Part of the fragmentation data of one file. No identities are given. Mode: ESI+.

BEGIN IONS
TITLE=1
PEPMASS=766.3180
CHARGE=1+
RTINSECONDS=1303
423.1217 27
424.1282 24
434.3431 36
515.4005 58
527.3296 21
619.3087 20
651.3940 33
652.4963 18
677.1868 18
705.3121 20
722.3948 33
747.3279 69
748.3494 100
749.3698 51
END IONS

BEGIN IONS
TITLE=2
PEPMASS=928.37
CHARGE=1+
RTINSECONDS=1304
424.2825 75
504.2519 52
585.1979 35
596.2754 29
677.3472 34
689.3746 24
782.3925 25
798.2687 26
883.4677 24
908.6118 36
909.4381 76
910.4141 100
911.3469 76
912.3076 39
END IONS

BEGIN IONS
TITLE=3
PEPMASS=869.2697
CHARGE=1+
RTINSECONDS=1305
524.3759 71
525.4796 23
591.3154 16
695.1934 100
696.0691 39
705.3447 15
720.2112 22
746.2654 18
807.3284 29
847.4297 16
848.5398 38
849.3717 40
850.3729 36
865.7131 30
END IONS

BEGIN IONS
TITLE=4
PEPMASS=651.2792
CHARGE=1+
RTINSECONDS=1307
503.4208 30
504.3880 22
531.2153 27
537.2191 34
590.4742 30
591.4997 32
606.4415 31
614.3698 22
632.2782 100
633.3101 80
634.3362 44
641.1722 58
642.0939 21
644.9776 47
END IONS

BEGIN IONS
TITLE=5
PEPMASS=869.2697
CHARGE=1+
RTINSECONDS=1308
367.2143 3
527.2029 60
528.2316 100
529.3175 29
689.2857 3
699.1833 7
751.3605 3
793.2943 4
809.9137 4
826.8220 3
842.4810 3
852.2157 6
853.3038 7
854.2627 9
END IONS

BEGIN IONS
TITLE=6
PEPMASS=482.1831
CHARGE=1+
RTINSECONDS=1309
319.1774 44
320.1956 15
361.2569 18
365.1038 16
391.2935 17
421.0922 32
423.2946 23
437.2205 21
463.2795 100
464.2784 60
465.1809 35
472.0466 48
473.0390 52
473.8098 14
END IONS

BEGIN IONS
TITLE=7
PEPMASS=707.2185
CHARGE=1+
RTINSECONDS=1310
365.1860 100
366.1945 94
367.1542 11
527.3488 11
528.3373 14
586.0277 14
588.2351 10
649.1617 13
663.3167 13
672.2572 11
690.0782 55
691.2355 62
692.3185 18
699.4806 12
END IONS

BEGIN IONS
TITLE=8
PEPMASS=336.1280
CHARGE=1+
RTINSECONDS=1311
199.1631 32
254.8941 14
264.1320 16
267.1763 26
273.1484 16
275.2850 34
276.2659 15
289.0890 17
290.0525 21
291.1181 30
317.1833 100
318.1516 87
319.0916 30
327.3372 25
END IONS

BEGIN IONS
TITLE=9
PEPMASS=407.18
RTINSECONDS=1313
175.0777 2
176.2135 1
215.1787 6
232.2094 9
233.2569 4
250.3138 16
347.1866 3
348.1610 6
371.2239 5
372.1965 18
388.2858 5
389.2540 9
390.2056 100
397.4034 1
END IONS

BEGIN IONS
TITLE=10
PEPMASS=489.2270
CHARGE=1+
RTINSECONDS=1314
338.2792 10
341.3005 16
357.1597 11
373.3339 17
406.9940 12
424.4785 15
429.0982 16
444.3048 11
452.1137 12
470.2791 100
471.3360 56
472.4663 15
479.1241 23
480.0670 27
END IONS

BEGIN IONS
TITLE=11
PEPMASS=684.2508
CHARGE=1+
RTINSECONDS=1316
343.1673 12
344.2436 21
353.1945 18
434.3062 100
506.3668 10
514.6697 9
515.3295 87
524.4055 11
556.1968 9
564.0737 12
596.3539 10
667.3378 33
668.4112 29
669.3463 15
END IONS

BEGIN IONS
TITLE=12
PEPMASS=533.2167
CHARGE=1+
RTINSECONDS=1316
362.2819 100
399.1970 14
401.2595 19
417.2473 28
418.3671 14
419.2111 15
443.1680 22
472.4258 15
488.2226 17
514.2027 99
515.2083 50
516.3099 21
523.1119 41
524.0646 14
END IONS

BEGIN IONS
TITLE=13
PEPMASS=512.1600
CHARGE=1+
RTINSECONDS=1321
331.3060 39
349.2851 27
365.2379 32
392.1805 31
398.2937 17
447.4229 18
451.1891 20
452.1077 23
468.3804 25
493.2531 93
494.2735 100
495.3055 30
502.8447 70
510.5816 95
END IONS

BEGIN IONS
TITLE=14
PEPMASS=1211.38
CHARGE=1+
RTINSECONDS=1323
707.2123 53
830.0740 30
930.2289 35
981.2997 44
989.7015 43
1081.7273 43
1095.5173 56
1108.7128 32
1130.9044 50
1174.7659 30
1180.2968 34
1192.0889 100
1192.7213 55
1193.6428 71
END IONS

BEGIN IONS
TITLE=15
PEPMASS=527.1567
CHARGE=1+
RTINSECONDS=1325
185.1657 5
347.2246 53
348.1947 84
349.1886 20
365.1453 46
366.1646 100
367.2113 22
408.2542 9
467.3640 18
468.2227 78
469.1693 20
510.1982 36
511.2008 16
512.2639 17
END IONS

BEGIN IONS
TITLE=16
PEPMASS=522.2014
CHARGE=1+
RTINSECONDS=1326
180.1030 40
181.2073 26
272.0417 37
345.2430 12
353.0768 100
353.7591 20
434.2979 79
443.2867 78
494.4857 16
505.2636 27
506.2752 25
513.9977 15
515.1110 34
516.0564 12
END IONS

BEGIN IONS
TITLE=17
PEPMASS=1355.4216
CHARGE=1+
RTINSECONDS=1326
689.4009 20
851.3070 63
867.3674 23
1012.3395 21
1029.2505 33
1030.2238 21
1191.2799 100
1192.3906 56
1193.4412 22
1234.4606 18
1293.3453 93
1294.3450 100
1295.4065 44
1335.4401 19
END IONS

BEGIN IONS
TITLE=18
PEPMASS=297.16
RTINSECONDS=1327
168.1828 19
207.1963 44
208.1208 37
225.1116 15
226.1695 43
236.2169 13
250.1405 14
251.0998 21
252.1534 22
266.1324 13
266.9583 17
278.2872 65
279.2037 100
280.1710 53
END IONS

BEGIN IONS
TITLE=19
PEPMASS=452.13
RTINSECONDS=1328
271.1194 3
272.1371 3
331.2898 3
344.8521 5
361.0191 8
362.2031 100
383.3229 3
391.1581 4
405.0203 9
433.1375 11
434.1576 14
435.2979 6
442.0134 9
442.7836 4
END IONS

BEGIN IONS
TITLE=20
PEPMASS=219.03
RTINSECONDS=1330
129.0971 19
148.0932 57
151.1307 3
155.1228 4
173.1998 15
175.1773 15
183.2134 5
184.1973 10
197.9290 3
200.1714 86
201.1006 100
202.0743 6
203.1528 5
210.1731 4
END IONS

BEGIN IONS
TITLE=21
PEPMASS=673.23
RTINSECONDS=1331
348.2517 19
451.1495 13
509.1960 31
510.3324 100
511.2035 37
525.2853 13
543.3003 16
612.1788 25
613.3105 17
628.2421 17
654.2526 78
655.2892 57
656.3318 18
663.1506 22
END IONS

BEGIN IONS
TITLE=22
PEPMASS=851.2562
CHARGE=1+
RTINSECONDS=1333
509.2451 36
510.2232 51
527.2910 19
528.2632 29
671.2743 28
672.2867 100
673.3167 23
689.4344 35
690.2665 93
691.2843 24
791.5199 14
792.3230 97
793.3167 30
834.4077 19
END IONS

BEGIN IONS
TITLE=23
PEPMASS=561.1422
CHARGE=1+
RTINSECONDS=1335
365.1408 15
398.3314 16
413.1695 20
429.2683 33
432.3666 20
440.3044 15
443.2514 25
445.2731 17
446.3894 14
524.2594 23
542.2521 100
543.2705 68
544.4150 24
551.5421 31
END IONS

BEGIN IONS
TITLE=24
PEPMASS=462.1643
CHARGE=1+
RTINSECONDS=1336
261.2394 10
314.2540 6
329.3187 7
331.2588 7
372.2372 52
373.2445 20
402.1663 7
417.1978 9
431.1358 6
443.2325 54
444.2763 51
445.2072 100
452.1324 17
453.0048 9
END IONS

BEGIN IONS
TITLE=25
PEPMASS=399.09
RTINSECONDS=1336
180.0919 5
219.2263 12
247.2123 5
250.1293 100
265.1541 40
284.1678 6
298.1296 46
339.1597 4
355.2636 6
380.2346 20
381.2387 23
382.2160 13
388.9692 8
390.0560 8
END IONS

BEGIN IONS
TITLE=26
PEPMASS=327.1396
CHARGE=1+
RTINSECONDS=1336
195.0606 12
211.2529 15
215.0644 21
229.1882 14
233.0659 31
237.2338 12
267.3147 13
280.1740 17
282.2009 18
308.1876 100
309.1796 45
310.2282 41
317.2665 26
317.8863 12
END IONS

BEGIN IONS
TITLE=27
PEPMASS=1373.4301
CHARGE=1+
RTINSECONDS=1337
705.4670 57
868.4194 80
869.4389 43
887.3727 42
929.5557 93
1029.9138 57
1085.6200 44
1106.1184 53
1170.9532 70
1270.2578 56
1271.8003 50
1335.5010 43
1355.0950 100
1356.4727 42
END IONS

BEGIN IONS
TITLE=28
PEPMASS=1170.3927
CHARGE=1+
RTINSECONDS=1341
486.7183 48
666.2694 26
814.5397 27
876.5739 26
917.2543 26
933.8154 26
1007.9994 53
1008.8914 25
1088.8365 26
1110.1765 41
1110.8573 31
1127.3418 32
1151.4244 74
1152.4446 100
END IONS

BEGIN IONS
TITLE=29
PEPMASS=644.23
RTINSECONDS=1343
481.4234 16
497.2813 13
512.3590 20
514.3054 18
528.3066 44
530.2223 13
585.4071 15
599.4747 23
614.3046 13
625.2860 100
626.3715 62
627.2600 19
634.0112 21
635.0909 15
END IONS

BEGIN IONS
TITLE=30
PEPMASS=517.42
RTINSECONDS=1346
336.3749 23
345.3476 75
354.2906 19
365.2575 24
370.2272 19
426.2326 63
427.1559 23
435.2073 58
436.0751 28
443.2461 36
498.2455 63
499.2603 100
500.2692 44
507.6825 34
END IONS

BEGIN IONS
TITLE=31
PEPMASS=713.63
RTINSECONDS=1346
527.2482 57
534.2866 26
535.3006 35
543.1067 22
551.2170 22
552.3574 22
592.1953 40
597.4427 27
652.2740 22
654.4116 21
668.2675 25
694.3096 100
695.2935 52
696.2639 27
END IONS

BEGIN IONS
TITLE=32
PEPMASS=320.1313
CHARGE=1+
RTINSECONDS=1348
186.2207 9
204.1503 93
205.2639 5
256.1354 6
259.2104 5
260.1721 12
261.1725 27
273.1229 7
274.1004 10
275.1050 7
301.1782 100
302.1853 50
303.2077 33
311.0717 6
END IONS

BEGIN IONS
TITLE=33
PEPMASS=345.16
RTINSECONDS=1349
118.0963 35
197.1164 16
213.2225 12
228.2000 31
231.1702 14
245.1303 18
254.3079 12
255.2382 29
264.1819 59
280.0738 15
285.2351 12
326.1873 77
327.1934 100
328.3256 25
END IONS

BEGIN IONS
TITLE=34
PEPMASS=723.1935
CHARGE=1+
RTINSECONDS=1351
381.2259 21
382.3307 27
383.1554 41
527.3483 17
597.3372 24
605.1508 24
610.4502 18
611.4670 24
612.4634 15
681.3585 14
706.3444 55
707.3418 100
708.3926 49
709.3160 16
END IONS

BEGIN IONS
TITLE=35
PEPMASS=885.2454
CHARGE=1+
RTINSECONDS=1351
543.2057 35
544.2589 42
645.5487 29
689.4030 18
740.4504 16
757.4669 32
767.2941 28
771.4095 18
842.3608 22
843.2356 20
867.4175 47
868.3828 100
869.4142 84
870.4827 31
END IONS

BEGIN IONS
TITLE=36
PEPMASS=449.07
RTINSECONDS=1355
222.9843 29
330.3062 16
332.2130 11
381.1229 25
402.9622 49
404.1851 12
412.3763 11
413.3724 11
414.4137 11
430.2666 75
431.2474 100
432.2487 34
438.7386 11
440.5295 16
END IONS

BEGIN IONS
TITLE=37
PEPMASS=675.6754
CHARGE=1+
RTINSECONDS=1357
423.1168 17
467.0808 19
527.2182 40
545.3202 15
554.3107 15
555.2913 32
560.3633 15
630.2651 31
631.5095 17
638.2241 16
656.3246 100
657.3040 91
658.2926 44
665.9775 16
END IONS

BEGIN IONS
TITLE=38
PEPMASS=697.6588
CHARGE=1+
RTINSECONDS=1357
354.0499 6
429.1862 10
524.5046 7
525.4087 19
527.2697 100
528.2703 20
549.0961 4
550.1774 5
565.0544 4
576.1862 4
636.3340 4
678.2692 12
679.2876 13
680.4020 7
END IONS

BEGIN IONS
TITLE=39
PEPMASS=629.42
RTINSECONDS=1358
467.1863 23
499.3242 18
500.3203 22
509.2834 30
513.3190 31
514.3822 19
569.2116 43
570.3195 32
584.2742 23
593.2837 21
610.2911 100
611.3699 94
612.4258 33
619.3794 31
END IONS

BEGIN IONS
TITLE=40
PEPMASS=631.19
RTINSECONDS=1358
483.2550 30
484.3355 21
510.1721 27
515.4066 33
517.3974 24
570.1550 59
571.1543 18
585.1980 18
586.1923 27
587.3538 28
612.3522 100
613.2791 76
614.3005 44
621.3456 56
END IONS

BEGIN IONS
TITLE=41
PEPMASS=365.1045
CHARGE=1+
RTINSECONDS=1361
185.0097 7
203.0948 100
204.0959 8
245.0553 2
257.2081 7
274.0360 9
275.1808 7
305.1174 72
306.1133 8
317.1121 2
329.3444 2
335.2398 2
347.1938 68
348.2924 10
END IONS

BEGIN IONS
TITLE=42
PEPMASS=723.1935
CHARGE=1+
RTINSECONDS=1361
380.1482 21
381.1691 100
385.3168 31
527.2917 32
551.7177 19
576.1871 24
602.0803 21
603.2094 33
608.2717 20
663.2457 21
704.3838 68
705.3606 95
706.3535 41
713.7327 24
END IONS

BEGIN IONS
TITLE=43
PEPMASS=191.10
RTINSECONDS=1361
112.1481 3
113.1269 5
119.0857 2
125.9409 2
131.1591 4
143.1451 4
144.1909 9
146.0429 6
147.0676 2
148.1760 3
154.9574 4
172.2155 31
173.1278 100
174.0659 22
END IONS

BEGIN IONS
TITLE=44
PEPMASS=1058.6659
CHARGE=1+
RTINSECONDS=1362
391.3911 17
463.3417 38
481.4381 10
594.4342 26
707.5099 87
708.5288 22
742.6239 22
814.5232 100
815.5367 32
945.5868 50
946.5925 17
986.7137 20
1030.6436 13
1040.6683 18
END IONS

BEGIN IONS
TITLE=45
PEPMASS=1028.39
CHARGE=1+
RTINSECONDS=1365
523.2708 4
687.1645 7
705.3293 16
849.3033 27
867.2438 78
909.4598 4
955.4624 4
967.0201 6
969.2660 100
984.4399 4
997.4960 5
1009.1571 5
1010.1183 17
1011.3656 13
END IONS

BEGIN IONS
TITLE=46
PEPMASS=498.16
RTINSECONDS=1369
335.3083 31
365.3867 22
368.1658 22
369.1528 23
377.2654 32
383.2755 28
384.3024 38
437.2915 35
441.6688 22
453.3051 41
454.2500 26
479.2434 100
480.2162 94
483.2269 25
END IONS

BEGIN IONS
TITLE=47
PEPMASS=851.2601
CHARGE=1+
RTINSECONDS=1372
347.2370 12
365.2144 6
509.2361 68
510.3884 5
527.2158 32
629.2267 8
671.2979 96
672.2660 10
689.2512 100
690.3574 13
731.2780 13
791.2428 85
792.2279 13
833.3727 11
END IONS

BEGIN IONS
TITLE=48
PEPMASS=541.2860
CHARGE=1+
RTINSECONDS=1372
347.1810 41
379.2181 72
411.2398 24
412.3710 18
420.3004 26
421.3087 30
427.3487 25
505.4825 18
522.2140 100
523.2389 98
524.2560 59
530.6992 20
531.5275 35
532.5092 21
END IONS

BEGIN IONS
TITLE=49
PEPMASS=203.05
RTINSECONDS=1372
82.0011 14
82.9934 13
112.0799 10
113.0958 5
142.1598 100
157.1113 6
158.2045 14
167.1320 3
175.1799 4
183.0224 13
184.0774 8
185.1300 27
186.1384 5
192.0476 8
END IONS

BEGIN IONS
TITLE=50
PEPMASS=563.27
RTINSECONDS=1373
400.2842 21
434.2494 21
447.3162 23
448.1736 20
490.8963 18
502.2407 19
503.1094 20
518.3516 30
519.3578 25
544.3010 100
545.2007 81
546.2252 45
547.2487 19
553.2250 50
END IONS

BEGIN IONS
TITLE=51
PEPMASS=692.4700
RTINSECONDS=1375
347.0985 21
349.2010 18
367.1770 17
509.2350 26
510.3188 24
511.2496 100
527.0525 24
528.4258 32
529.2054 73
630.5815 27
631.3610 86
632.2915 16
673.2435 60
674.2697 25
END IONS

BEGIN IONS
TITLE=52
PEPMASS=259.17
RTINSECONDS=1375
140.0976 67
141.1209 54
142.1816 8
144.1736 15
169.0327 7
199.2541 17
213.1576 23
214.2256 31
215.2450 10
222.2181 24
223.2363 20
240.1226 40
241.1906 100
242.2182 19
END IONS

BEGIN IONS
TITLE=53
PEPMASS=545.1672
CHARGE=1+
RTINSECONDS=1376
365.3925 38
366.2787 59
367.2295 13
375.3177 14
400.2729 18
415.2419 15
426.0761 13
503.2137 14
510.3124 18
528.2922 100
529.3635 89
530.3983 25
537.0571 25
538.1200 29
END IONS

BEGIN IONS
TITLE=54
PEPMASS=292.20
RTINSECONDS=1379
118.0983 100
174.0906 16
175.1739 42
176.2207 8
201.1681 9
204.1898 6
222.0884 6
231.2010 10
245.2789 6
247.1174 18
262.1113 6
273.1437 37
274.1302 24
275.1469 86
END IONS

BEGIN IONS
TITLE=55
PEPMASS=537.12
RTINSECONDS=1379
194.1007 44
374.3119 21
375.2502 20
407.2427 19
416.1359 19
417.2730 46
476.2408 21
477.1680 30
492.2506 29
500.2997 19
518.2333 100
519.2325 58
520.1248 29
527.0094 39
END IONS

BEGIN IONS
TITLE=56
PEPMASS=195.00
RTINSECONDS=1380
89.0498 8
129.1300 5
132.1367 4
138.1689 6
150.1296 11
151.1725 8
152.1776 5
165.1829 15
173.0845 10
174.1407 6
176.0703 9
177.1380 100
178.0457 26
182.8812 7
END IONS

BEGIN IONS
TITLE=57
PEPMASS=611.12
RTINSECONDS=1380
366.2562 17
367.0569 20
460.2687 31
481.2780 25
482.4631 18
495.3837 33
497.2622 22
550.4159 19
566.3374 22
592.3712 100
593.2961 77
594.3204 24
601.1099 24
602.1393 16
END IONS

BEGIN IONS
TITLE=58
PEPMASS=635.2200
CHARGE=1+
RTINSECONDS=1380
390.3465 19
454.1531 18
506.3066 25
515.2450 49
518.4744 19
520.3207 20
521.3101 19
590.3474 29
591.2513 24
598.6443 19
616.2217 100
617.2740 95
618.3384 59
627.0148 21
END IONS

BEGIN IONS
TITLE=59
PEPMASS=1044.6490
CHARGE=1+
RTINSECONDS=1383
463.3133 56
594.3754 39
693.4673 19
707.5486 100
708.6150 32
728.5974 23
800.5328 94
801.5496 42
814.5699 19
931.5364 47
932.6578 24
972.6659 23
1016.6359 20
1026.6095 24
END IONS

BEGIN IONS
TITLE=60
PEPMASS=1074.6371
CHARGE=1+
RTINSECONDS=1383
479.1756 16
723.5001 34
724.4232 62
725.4892 22
830.3583 25
831.4952 100
832.6339 45
961.9622 14
962.6611 32
963.6384 14
1003.6628 16
1047.6727 23
1057.6945 45
1058.6672 20
END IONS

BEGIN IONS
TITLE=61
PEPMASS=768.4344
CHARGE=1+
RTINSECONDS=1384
353.2741 20
425.2544 23
434.3904 45
445.0869 41
515.3322 100
516.3320 31
638.5220 19
652.3039 20
686.4990 23
723.4432 32
749.3604 93
750.3704 75
751.4421 32
758.2866 19
END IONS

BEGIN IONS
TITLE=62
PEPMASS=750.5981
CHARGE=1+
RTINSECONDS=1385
587.4402 22
588.2581 27
621.4489 25
635.3711 18
660.2161 17
669.3381 19
689.4039 24
690.4086 21
705.4241 48
706.3115 19
731.3303 100
732.3654 98
733.4467 39
740.6353 23
END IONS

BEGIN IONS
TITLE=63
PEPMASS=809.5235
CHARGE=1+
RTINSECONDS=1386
466.2155 15
527.3976 16
661.3093 25
662.2678 22
679.3798 22
680.4424 35
688.9806 42
693.3740 27
694.4155 14
764.3644 37
765.4620 25
790.2881 93
791.2683 100
792.3463 31
END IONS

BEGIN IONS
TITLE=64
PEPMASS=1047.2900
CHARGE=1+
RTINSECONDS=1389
463.3889 29
464.3337 21
707.5215 35
708.4833 71
709.4932 33
800.4435 27
801.5225 100
802.5295 67
803.4845 22
932.6910 43
933.5787 22
973.6980 23
1027.6987 50
1028.6475 47
END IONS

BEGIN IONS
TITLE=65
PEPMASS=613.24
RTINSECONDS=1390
328.0227 25
421.3694 25
451.2838 27
452.3034 25
461.2231 49
462.2971 25
493.2246 30
552.2150 27
568.3975 41
569.2241 27
570.3015 28
594.3180 90
595.2832 100
596.2662 89
END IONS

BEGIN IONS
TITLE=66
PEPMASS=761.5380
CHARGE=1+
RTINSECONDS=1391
418.2981 19
527.1855 28
599.1781 16
629.3290 17
631.3781 15
641.1960 15
645.5923 21
646.4113 20
716.3992 18
717.2928 25
725.4266 16
742.3042 86
743.3329 100
744.3473 55
END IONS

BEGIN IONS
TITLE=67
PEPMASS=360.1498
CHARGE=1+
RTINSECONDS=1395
228.2146 15
244.2145 13
246.2416 28
260.3013 11
269.1164 12
270.2132 10
299.0968 26
300.3055 13
313.3396 16
323.1548 12
341.3129 100
342.2728 50
343.3441 20
350.2976 10
END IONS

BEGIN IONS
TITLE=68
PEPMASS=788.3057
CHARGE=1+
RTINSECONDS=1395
463.2249 21
659.3178 24
667.2065 22
672.4767 22
673.4277 18
726.8403 19
727.5446 19
743.3102 34
744.2407 35
752.3339 34
757.2070 24
769.2146 98
770.2863 100
771.3578 26
END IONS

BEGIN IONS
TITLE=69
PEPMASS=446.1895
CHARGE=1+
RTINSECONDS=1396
328.2565 4
330.1981 13
331.1845 2
411.2302 3
412.2124 1
429.2026 100
430.2494 19
431.3821 3
END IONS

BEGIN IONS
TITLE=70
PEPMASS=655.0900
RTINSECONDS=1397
509.1675 21
511.2987 13
525.3027 18
526.4038 20
528.3278 16
540.2914 18
594.3828 23
610.2711 20
611.1957 16
618.3232 14
636.2461 100
637.2537 83
638.2000 47
639.2590 18
END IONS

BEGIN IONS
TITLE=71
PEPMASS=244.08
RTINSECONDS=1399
184.1732 7
185.2406 13
197.1688 6
198.1445 7
199.1453 5
200.1331 3
209.1389 15
213.2716 4
225.1535 36
226.1642 100
227.1135 37
228.2158 7
234.8709 6
235.8367 5
END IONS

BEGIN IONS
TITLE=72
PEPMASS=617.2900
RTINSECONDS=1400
446.2177 14
455.3543 14
468.2873 11
469.2622 25
487.2163 18
501.3882 16
503.3834 16
572.2253 22
573.1157 13
598.3000 100
599.3130 62
600.2944 24
607.2617 16
608.1440 18
END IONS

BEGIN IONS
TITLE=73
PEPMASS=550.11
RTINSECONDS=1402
403.2316 11
420.1519 12
429.0693 24
430.2449 17
435.3477 18
436.3505 17
478.5379 12
488.9623 18
490.0231 13
505.2613 16
531.2656 100
532.3627 67
533.4189 33
539.9629 38
END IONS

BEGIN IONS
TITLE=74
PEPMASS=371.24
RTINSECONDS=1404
118.0958 20
191.1058 2
192.0867 4
240.2319 2
250.1274 3
251.2149 2
254.1892 100
280.1631 3
281.1597 39
352.1777 5
353.2288 6
354.2296 5
355.1658 3
362.3794 3
END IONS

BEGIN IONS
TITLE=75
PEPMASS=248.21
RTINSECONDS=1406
118.0620 100
129.1285 8
130.1543 7
146.0961 3
147.1794 10
148.1049 12
175.2281 3
189.0823 7
201.2082 5
212.2348 3
219.0391 4
229.1290 25
230.2122 39
231.1841 11
END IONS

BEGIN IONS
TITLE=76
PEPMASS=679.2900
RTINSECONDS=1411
336.2833 19
426.3015 66
507.3649 100
516.1329 22
527.3131 30
549.4224 21
597.0862 29
597.8005 20
634.3516 19
648.0083 20
660.2900 67
661.3647 67
662.3682 24
669.1980 26
END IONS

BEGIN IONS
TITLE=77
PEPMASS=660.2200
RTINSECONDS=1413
407.1180 24
512.3473 26
513.3285 18
528.3168 20
530.4568 23
531.4081 18
544.3007 33
545.2437 17
599.4855 19
615.2920 24
641.2728 100
642.2679 86
650.1945 25
651.0677 18
END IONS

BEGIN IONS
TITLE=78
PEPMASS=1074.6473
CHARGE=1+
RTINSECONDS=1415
479.3042 16
723.4487 49
724.4481 18
830.4708 100
831.4781 36
961.6281 21
962.7478 14
976.7251 11
1002.7352 12
1003.7377 9
1046.6923 9
1055.4524 11
1056.4590 28
1057.6829 12
END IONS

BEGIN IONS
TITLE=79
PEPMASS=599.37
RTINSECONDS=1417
426.9427 29
467.2172 21
468.3371 22
469.2931 21
470.3925 22
483.3137 36
485.2140 32
486.2674 19
538.2864 26
554.3545 41
580.2771 100
581.3373 86
582.3901 24
589.8394 33
END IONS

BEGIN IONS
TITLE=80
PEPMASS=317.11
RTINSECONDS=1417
147.1815 19
180.0923 52
196.1545 36
202.2191 19
203.1724 23
226.0977 21
228.1025 24
245.2730 18
272.1523 95
273.2542 19
298.1677 100
299.2031 86
300.1709 44
307.0474 22
END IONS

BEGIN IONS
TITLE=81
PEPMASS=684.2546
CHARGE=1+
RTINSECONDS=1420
341.1593 28
407.1822 34
504.1624 100
505.2986 39
527.2288 55
528.3722 26
552.3088 24
553.3441 35
569.3246 25
570.2852 27
639.3153 25
665.3875 84
666.2819 98
667.3456 67
END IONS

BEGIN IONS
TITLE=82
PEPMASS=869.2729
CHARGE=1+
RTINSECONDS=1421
526.1835 29
687.2432 19
688.2844 22
705.1813 44
706.2712 40
707.3792 22
754.4338 23
807.2412 46
808.2872 100
809.2684 36
824.2677 26
849.3788 63
850.3279 92
851.3832 68
END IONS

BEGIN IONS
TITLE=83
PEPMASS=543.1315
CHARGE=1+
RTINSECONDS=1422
365.1723 100
366.2135 11
382.2577 14
383.3577 12
399.1839 12
413.2966 15
430.2651 13
446.2594 13
482.2833 17
526.1438 55
527.3378 57
528.3067 79
529.2548 15
535.5173 13
END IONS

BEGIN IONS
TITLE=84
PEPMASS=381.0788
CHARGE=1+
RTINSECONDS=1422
140.1754 2
180.1750 2
202.1613 66
203.1603 100
239.2086 3
268.2314 3
269.2813 2
294.3324 2
339.3552 2
364.3338 7
365.2401 5
366.2414 24
367.3130 3
372.8922 2
END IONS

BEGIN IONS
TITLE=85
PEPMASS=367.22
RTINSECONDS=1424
155.0751 4
203.2524 11
204.1429 11
205.0265 3
253.3124 2
278.2195 6
294.3252 4
305.0214 4
306.1356 13
307.1726 3
348.2126 17
349.2441 10
350.3018 100
351.2739 21
END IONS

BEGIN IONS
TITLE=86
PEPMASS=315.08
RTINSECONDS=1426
136.1098 7
147.1228 4
157.9766 5
159.1785 8
224.2461 8
254.2027 7
255.2889 9
268.3048 4
269.3103 9
278.1500 6
279.2406 4
296.1560 100
297.2082 45
298.3271 43
END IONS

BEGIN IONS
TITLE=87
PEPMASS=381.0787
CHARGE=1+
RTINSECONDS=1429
140.1524 7
180.1625 11
199.0838 8
201.1772 57
202.2283 100
235.1499 7
265.2230 7
267.2772 8
291.1677 8
293.3657 16
345.3514 10
362.1832 74
363.1864 72
364.3879 12
END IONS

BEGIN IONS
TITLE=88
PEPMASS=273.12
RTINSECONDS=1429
156.1675 100
182.1394 25
183.1384 59
191.0999 9
192.1972 13
200.0808 12
201.1662 55
212.1721 8
213.1075 25
243.0338 8
254.1759 27
255.1705 38
263.1829 17
264.1337 39
END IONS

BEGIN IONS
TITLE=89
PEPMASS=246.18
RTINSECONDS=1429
112.0556 11
129.1483 28
140.1195 3
147.1658 3
158.0877 4
172.1811 7
175.0876 7
186.1185 2
189.1823 9
211.2198 3
227.1552 5
228.2771 26
229.1920 100
230.2815 7
END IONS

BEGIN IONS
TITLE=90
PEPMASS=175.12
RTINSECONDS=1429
70.0744 8
112.1223 17
114.1251 7
115.1229 7
116.1550 59
129.0397 7
130.1047 49
132.1329 3
140.1830 4
157.1092 100
158.1164 100
END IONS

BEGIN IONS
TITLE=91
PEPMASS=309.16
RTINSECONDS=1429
140.1836 8
147.1044 4
195.1763 4
221.2579 2
262.1355 2
263.1852 3
264.1553 13
265.0147 5
272.2654 4
273.1895 27
290.1514 18
291.1338 100
292.2142 3
300.2368 2
END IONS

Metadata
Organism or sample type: Bacillus
Mass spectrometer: LTQ FT
Study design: Bacterial colonies of many Bacillus and Pseudomonas strains were analysed by nanoDESI MS/MS to build a molecular network of their metabolites. The design compares strains across two genera without treatments.
This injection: method: nanoDESI LTQ FT; material: bacterial colony
Data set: MS/MS networking guided analysis of molecule and gene cluster families - Figure 1
Accession: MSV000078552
